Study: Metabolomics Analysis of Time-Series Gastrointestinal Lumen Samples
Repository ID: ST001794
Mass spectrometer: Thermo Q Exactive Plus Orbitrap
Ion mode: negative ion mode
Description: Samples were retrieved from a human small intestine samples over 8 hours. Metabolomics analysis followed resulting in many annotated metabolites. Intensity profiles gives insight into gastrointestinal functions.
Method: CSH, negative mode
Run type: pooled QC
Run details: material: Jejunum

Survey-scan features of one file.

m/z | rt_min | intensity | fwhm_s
138.018 | 9.52 | 1.4e5 | 7
805.622 | 9.52 | 1.3e5 | 4
137.026 | 9.53 | 2.8e5 | 7
382.914 | 9.53 | 1.4e5 | 2
141.046 | 9.53 | 2.8e5 | 5
156.980 | 9.53 | 1.4e5 | 5
821.642 | 9.53 | 1.2e5 | 8
508.348 | 9.54 | 1.3e5 | 12
256.235 | 9.55 | 2.7e5 | 31
141.047 | 9.56 | 2.3e5 | 7
211.225 | 9.56 | 2.6e5 | 3
212.927 | 9.56 | 2.4e5 | 4
398.985 | 9.56 | 1.5e5 | 2
141.009 | 9.58 | 2.0e5 | 4
292.945 | 9.58 | 1.1e5 | 3
143.020 | 9.58 | 3.5e5 | 30
146.964 | 9.59 | 1.3e5 | 2
508.881 | 9.60 | 1.3e5 | 3
198.058 | 9.61 | 2.1e5 | 12
156.942 | 9.61 | 1.8e5 | 2
427.017 | 9.61 | 1.8e5 | 3
239.095 | 9.61 | 1.5e5 | 8
246.980 | 9.61 | 1.3e5 | 2
135.034 | 9.62 | 2.7e5 | 18
141.009 | 9.62 | 2.1e5 | 4
383.174 | 9.62 | 1.5e5 | 6
404.951 | 9.63 | 1.5e5 | 4
141.022 | 9.63 | 2.0e5 | 10
118.968 | 9.63 | 1.5e5 | 9
523.000 | 9.63 | 1.3e5 | 4
140.984 | 9.65 | 3.0e5 | 8
337.235 | 9.65 | 1.2e5 | 5
414.997 | 9.65 | 1.2e5 | 12
176.948 | 9.66 | 1.2e5 | 9
370.243 | 9.66 | 1.5e5 | 7
422.996 | 9.66 | 1.3e5 | 3
211.226 | 9.68 | 2.1e5 | 7
370.867 | 9.68 | 1.2e5 | 6
292.010 | 9.68 | 1.1e5 | 28
212.096 | 9.69 | 2.4e5 | 9
